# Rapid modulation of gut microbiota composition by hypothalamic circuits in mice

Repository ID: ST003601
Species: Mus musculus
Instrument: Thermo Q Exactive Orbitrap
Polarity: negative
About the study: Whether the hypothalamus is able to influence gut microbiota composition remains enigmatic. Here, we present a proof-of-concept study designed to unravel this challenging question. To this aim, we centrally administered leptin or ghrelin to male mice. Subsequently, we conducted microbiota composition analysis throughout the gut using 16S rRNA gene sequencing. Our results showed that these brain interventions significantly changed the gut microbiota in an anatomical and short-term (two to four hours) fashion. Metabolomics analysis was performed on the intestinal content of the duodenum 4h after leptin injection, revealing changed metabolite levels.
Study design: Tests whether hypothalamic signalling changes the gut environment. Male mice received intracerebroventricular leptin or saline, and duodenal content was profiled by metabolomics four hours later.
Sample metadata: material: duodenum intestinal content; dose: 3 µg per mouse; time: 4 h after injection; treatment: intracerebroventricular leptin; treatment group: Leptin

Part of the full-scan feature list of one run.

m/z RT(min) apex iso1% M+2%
75.009 18.86 5.2e5 - -
91.097 18.86 3.9e4 - -
160.898 18.86 3.0e4 - -
310.932 18.91 5.4e4 - -
91.001 18.97 7.4e5 - -
90.981 18.97 4.0e5 - -
232.130 18.97 1.6e5 - -
137.047 18.97 6.1e4 - -
304.237 18.97 3.0e4 - -
124.985 19.02 6.7e4 - -
62.985 19.02 4.1e4 - -
130.993 19.02 3.8e4 - -
135.052 19.02 2.8e4 - -
780.428 19.07 3.7e4 - -
248.887 19.07 3.5e4 - -
159.079 19.13 8.4e4 - -
115.016 19.13 5.1e4 - -
185.094 19.13 3.5e4 - -
125.037 19.18 5.7e4 - -
195.812 19.23 1.4e5 - -
132.068 19.23 5.6e4 - -
118.024 19.23 5.1e4 - -
153.032 19.23 4.4e4 - -
192.067 19.23 4.2e4 - -
189.871 19.23 4.0e4 - -
316.875 19.23 3.2e4 - -
168.837 19.29 3.4e5 - -
197.853 19.29 2.5e5 - -
172.831 19.29 2.3e5 - -
91.014 19.29 1.7e5 - -
154.929 19.29 4.4e4 - -
159.067 19.29 3.6e4 - -
170.834 19.34 4.2e5 - -
195.856 19.34 1.9e5 - -
103.041 19.34 1.2e5 - -
199.850 19.34 9.2e4 - -
146.984 19.34 8.6e4 - -
174.830 19.34 7.9e4 - -
240.911 19.34 6.3e4 - -
92.929 19.34 5.2e4 - -
124.892 19.34 5.0e4 - -
182.898 19.34 4.5e4 - -
128.879 19.34 3.4e4 - -
137.026 19.39 7.2e4 - -
185.846 19.39 5.1e4 - -
88.989 19.39 4.7e4 - -
122.896 19.45 1.5e5 - -
190.860 19.45 1.4e5 - -
209.950 19.45 6.5e4 - -
188.950 19.45 6.3e4 - -
235.926 19.45 6.0e4 - -
190.019 19.45 4.4e4 - -
122.026 19.50 1.1e5 - -
400.279 19.50 4.9e4 - -
83.026 19.55 1.3e5 - -
224.909 19.55 1.1e5 - -
91.991 19.55 5.5e4 - -
113.026 19.55 5.5e4 - -
82.947 19.55 3.6e4 - -
188.859 19.55 3.2e4 - -
146.925 19.61 5.5e4 - -
187.099 19.61 5.1e4 - -
91.037 19.61 3.5e4 - -
187.874 19.61 3.4e4 - -
192.856 19.61 2.7e4 - -
148.981 19.61 2.6e4 - -
304.236 19.66 3.0e4 - -
212.885 19.72 2.3e5 - -
162.941 19.72 1.0e5 - -
204.925 19.72 6.7e4 - -
170.945 19.72 5.0e4 - -
128.039 19.72 4.4e4 - -
73.971 19.72 4.2e4 - -
74.025 19.72 4.1e4 - -
216.885 19.72 3.9e4 - -
241.899 19.77 6.3e5 - -
91.018 19.77 1.1e5 - -
215.881 19.77 8.7e4 - -
209.920 19.77 5.3e4 - -
119.036 19.77 4.2e4 - -
213.917 19.77 4.2e4 - -
62.985 19.77 3.9e4 - -
143.036 19.77 3.9e4 - -
191.856 19.82 7.3e5 - -
159.880 19.82 6.0e5 - -
185.867 19.82 5.2e5 - -
231.944 19.82 1.3e5 - -
182.997 19.82 9.0e4 - -
188.896 19.82 7.3e4 - -
239.904 19.82 5.9e4 - -
343.894 19.82 5.1e4 - -
155.875 19.82 4.5e4 - -
295.228 19.82 4.1e4 - -
134.001 19.82 4.0e4 - -
91.028 19.88 4.5e5 - -
161.877 19.88 3.9e5 - -
243.899 19.88 2.7e5 - -
141.869 19.88 2.1e5 - -
186.898 19.88 2.0e5 - -
143.866 19.88 1.5e5 - -
245.895 19.88 1.2e5 - -
259.816 19.88 5.8e4 - -
157.884 19.88 4.9e4 - -
170.885 19.88 4.2e4 - -
112.042 19.88 4.1e4 - -
159.987 19.88 3.8e4 - -
195.907 19.88 3.5e4 - -
159.067 19.88 3.5e4 - -
142.997 19.88 3.3e4 - -
155.047 19.88 3.2e4 - -
124.042 19.93 8.4e4 - -
375.275 19.93 8.1e4 - -
265.950 19.93 6.4e4 - -
229.006 19.93 6.2e4 - -
260.916 19.93 4.2e4 - -
116.908 19.93 4.0e4 - -
197.068 19.93 3.9e4 - -
239.078 19.93 3.2e4 - -
178.921 19.93 3.1e4 - -
90.993 19.98 1.3e5 - -
168.888 19.98 1.2e5 - -
104.955 19.98 7.4e4 - -
130.993 19.98 4.4e4 - -
450.286 19.98 3.9e4 - -
185.094 19.98 3.4e4 - -
94.973 20.04 6.2e4 - -
170.945 20.04 4.4e4 - -
192.034 20.04 4.3e4 - -
226.065 20.04 4.2e4 - -
90.981 20.09 4.3e5 - -
161.844 20.09 1.0e5 - -
146.029 20.09 6.3e4 - -
82.947 20.09 5.9e4 - -
467.302 20.09 5.3e4 - -
179.904 20.09 4.0e4 - -
226.910 20.09 3.7e4 - -
129.057 20.14 2.8e5 - -
316.921 20.14 6.1e4 - -
401.291 20.14 5.1e4 - -
135.922 20.14 3.6e4 - -
91.028 20.20 3.5e5 - -
228.999 20.20 1.6e5 - -
92.929 20.20 4.3e4 - -
213.884 20.25 1.0e5 - -
240.902 20.25 6.7e4 - -
206.922 20.25 4.4e4 - -
254.015 20.25 3.7e4 - -
147.031 20.25 3.5e4 - -
144.047 20.25 3.0e4 - -
189.933 20.30 1.3e5 - -
186.865 20.30 8.5e4 - -
182.981 20.36 8.5e4 - -
136.036 20.36 4.7e4 - -
135.972 20.36 4.6e4 - -
188.973 20.36 4.2e4 - -
68.996 20.41 2.6e5 - -
91.022 20.41 5.8e4 - -
337.877 20.41 4.8e4 - -
69.009 20.41 4.5e4 - -
143.073 20.41 3.3e4 - -
116.909 20.41 3.1e4 - -
208.937 20.46 1.9e5 - -
181.918 20.46 1.0e5 - -
271.228 20.46 3.9e4 - -
90.993 20.52 1.3e5 - -
107.995 20.52 6.9e4 - -
320.887 20.52 6.6e4 - -
178.950 20.52 6.4e4 - -
372.902 20.52 6.0e4 - -
232.915 20.52 5.1e4 - -
348.940 20.52 3.9e4 - -
152.997 20.52 3.8e4 - -
164.928 20.57 2.0e5 - -
304.914 20.57 1.7e5 - -
218.983 20.57 1.7e5 - -
146.963 20.57 1.5e5 - -
83.026 20.57 1.3e5 - -
94.012 20.57 7.7e4 - -
63.993 20.57 7.2e4 - -
146.973 20.57 6.9e4 - -
276.924 20.57 5.8e4 - -
187.098 20.57 3.2e4 - -
344.912 20.57 3.0e4 - -
389.892 20.57 2.8e4 - -
191.947 20.62 4.6e5 - -
242.944 20.62 3.2e5 - -
225.927 20.62 2.7e5 - -
91.015 20.62 1.6e5 - -
259.933 20.62 1.5e5 - -
310.931 20.62 1.1e5 - -
286.970 20.62 9.6e4 - -
235.973 20.62 8.5e4 - -
321.904 20.62 6.9e4 - -
327.921 20.62 5.6e4 - -
166.925 20.62 5.4e4 - -
96.961 20.62 5.4e4 - -
303.960 20.62 4.1e4 - -
229.006 20.68 7.0e4 - -
73.971 20.68 5.0e4 - -
183.915 20.68 3.9e4 - -
354.958 20.68 3.4e4 - -
293.914 20.68 3.1e4 - -
249.905 20.68 2.9e4 - -
228.999 20.73 1.4e5 - -
91.023 20.73 8.3e4 - -
236.954 20.73 4.2e4 - -
378.919 20.73 4.0e4 - -
182.998 20.84 1.1e5 - -
126.021 20.89 5.2e4 - -
181.038 20.89 4.0e4 - -
313.099 20.94 8.8e4 - -
175.026 20.94 3.5e4 - -
128.879 20.94 3.4e4 - -
325.239 20.94 3.1e4 - -
174.042 20.94 2.7e4 - -
453.286 21.00 5.7e4 - -
74.025 21.00 3.2e4 - -
117.057 21.05 5.5e4 - -
453.305 21.11 5.0e4 - -
90.981 21.16 4.1e5 - -
115.005 21.16 6.2e4 - -
180.068 21.16 3.1e4 - -
198.908 21.21 5.2e4 - -
343.894 21.21 3.3e4 - -
118.905 21.27 5.4e4 - -
199.806 21.32 5.6e4 - -
82.947 21.32 5.3e4 - -
197.809 21.37 1.0e5 - -
195.812 21.37 8.0e4 - -
185.846 21.37 4.6e4 - -
132.068 21.37 4.0e4 - -
147.031 21.37 4.0e4 - -
192.856 21.37 3.7e4 - -
187.099 21.37 3.4e4 - -
144.047 21.37 3.4e4 - -
129.032 21.37 3.0e4 - -
68.996 21.43 2.9e5 - -
158.083 21.43 1.0e5 - -
146.029 21.43 5.4e4 - -
156.068 21.43 4.0e4 - -
189.871 21.43 4.0e4 - -
188.859 21.43 2.5e4 - -
135.922 21.48 4.9e4 - -
228.065 21.53 5.1e4 - -
295.228 21.53 3.6e4 - -
177.041 21.59 4.0e4 - -
168.837 21.59 4.0e4 - -
135.972 21.59 3.7e4 - -
91.027 21.64 4.2e5 - -
68.996 21.64 2.9e5 - -
91.028 21.69 1.1e5 - -
136.911 21.69 3.4e4 - -
113.056 21.75 4.7e4 - -
91.028 21.80 4.5e5 - -
159.966 21.80 4.8e4 - -
96.010 21.80 4.7e4 - -
248.887 21.80 4.0e4 - -
326.904 21.85 6.9e4 - -
183.849 21.85 6.2e4 - -
292.896 21.85 3.6e4 - -
82.947 21.85 3.2e4 - -
175.026 21.91 5.0e4 - -
302.942 21.91 4.3e4 - -
216.884 21.91 3.3e4 - -
311.223 21.91 3.1e4 - -
192.034 21.91 2.7e4 - -
92.011 21.96 1.1e5 - -
146.973 21.96 6.3e4 - -
192.856 21.96 3.5e4 - -
325.239 21.96 3.3e4 - -
91.028 22.02 4.0e5 - -
195.812 22.02 1.8e5 - -
199.806 22.02 1.0e5 - -
187.853 22.02 6.1e4 - -
159.067 22.02 4.2e4 - -
247.893 22.02 3.4e4 - -
90.981 22.07 4.1e5 - -
84.944 22.07 5.3e4 - -
213.917 22.07 4.3e4 - -
292.987 22.07 3.4e4 - -
182.997 22.12 9.2e4 - -
92.035 22.18 8.1e4 - -
91.098 22.18 3.6e4 - -
91.028 22.23 3.1e5 - -
142.983 22.23 4.3e4 - -
179.904 22.28 4.0e4 - -
265.850 22.28 2.4e4 - -
271.228 22.28 2.3e4 - -
453.304 22.34 3.5e4 - -
125.026 22.39 1.4e5 - -
210.868 22.39 8.1e4 - -
185.094 22.39 5.3e4 - -
147.031 22.39 4.7e4 - -
343.894 22.39 4.6e4 - -
189.871 22.39 4.5e4 - -
126.021 22.39 4.5e4 - -
192.067 22.39 4.3e4 - -
243.062 22.39 4.2e4 - -
151.062 22.39 2.9e4 - -
168.837 22.44 1.3e5 - -
188.934 22.44 6.0e4 - -
174.830 22.44 5.7e4 - -
82.947 22.44 4.8e4 - -
73.971 22.44 4.0e4 - -
195.907 22.44 2.9e4 - -
90.981 22.50 4.0e5 - -
178.921 22.50 5.1e4 - -
467.302 22.50 4.6e4 - -
216.885 22.50 4.0e4 - -
188.859 22.50 3.2e4 - -
153.901 22.50 3.0e4 - -
68.996 22.55 3.1e5 - -
170.834 22.55 1.8e5 - -
92.975 22.55 1.7e5 - -
258.916 22.55 1.3e5 - -
275.906 22.55 1.0e5 - -
197.853 22.55 1.0e5 - -
195.856 22.55 8.5e4 - -
91.991 22.55 8.1e4 - -
113.056 22.55 6.3e4 - -
140.037 22.55 4.5e4 - -
162.983 22.55 3.9e4 - -
248.887 22.55 3.7e4 - -
214.954 22.55 3.4e4 - -
141.032 22.55 2.8e4 - -
327.233 22.61 5.1e4 - -
182.897 22.61 4.4e4 - -
199.851 22.61 3.8e4 - -
224.909 22.66 1.3e5 - -
188.950 22.66 8.3e4 - -
286.970 22.66 3.2e4 - -
172.831 22.71 1.1e5 - -
69.009 22.71 4.3e4 - -
190.019 22.71 4.2e4 - -
216.885 22.71 4.2e4 - -
163.930 22.71 3.9e4 - -
90.980 22.76 2.2e5 - -
128.879 22.76 4.3e4 - -
159.987 22.76 4.2e4 - -
138.861 22.76 2.9e4 - -
311.223 22.76 2.3e4 - -
90.981 22.87 4.0e5 - -
146.940 22.87 2.1e5 - -
74.025 22.87 3.3e4 - -
239.078 22.87 3.1e4 - -
172.099 22.87 2.9e4 - -
292.987 22.87 2.8e4 - -
187.853 22.93 7.3e4 - -
191.863 22.93 5.2e4 - -
173.094 22.93 3.4e4 - -
195.812 22.98 1.4e5 - -
119.036 22.98 6.7e4 - -
130.052 23.03 1.1e5 - -
187.935 23.03 4.2e4 - -
91.028 23.09 4.4e5 - -
216.885 23.09 3.5e4 - -
180.067 23.14 4.2e4 - -
224.042 23.14 4.1e4 - -
295.228 23.14 3.8e4 - -
228.999 23.25 1.4e5 - -
173.966 23.25 4.3e4 - -
174.003 23.30 3.5e5 - -
180.974 23.30 2.0e5 - -
201.039 23.30 6.1e4 - -
130.993 23.30 5.3e4 - -
115.016 23.30 5.2e4 - -
206.922 23.30 5.0e4 - -
197.853 23.30 4.3e4 - -
148.981 23.30 3.3e4 - -
90.982 23.35 4.4e5 - -
225.000 23.35 7.6e4 - -
135.922 23.35 5.0e4 - -
315.834 23.35 4.5e4 - -
400.279 23.35 3.9e4 - -
292.987 23.35 3.6e4 - -
69.009 23.35 3.3e4 - -
142.997 23.35 3.3e4 - -
135.972 23.35 2.9e4 - -
128.961 23.41 2.5e5 - -
248.960 23.41 1.1e5 - -
221.903 23.41 2.7e4 - -
415.270 23.41 2.5e4 - -
91.028 23.46 4.4e5 - -
214.954 23.46 4.4e4 - -
197.809 23.51 2.0e5 - -
182.997 23.51 1.0e5 - -
165.838 23.51 6.1e4 - -
144.993 23.51 4.9e4 - -
175.026 23.51 4.5e4 - -
238.932 23.51 4.1e4 - -
185.094 23.51 4.1e4 - -
173.058 23.51 3.4e4 - -
259.934 23.51 3.1e4 - -
176.039 23.51 2.5e4 - -
90.980 23.57 3.8e5 - -
209.067 23.57 1.3e5 - -
131.073 23.57 9.2e4 - -
265.950 23.57 7.7e4 - -
229.006 23.57 7.4e4 - -
84.991 23.57 4.3e4 - -
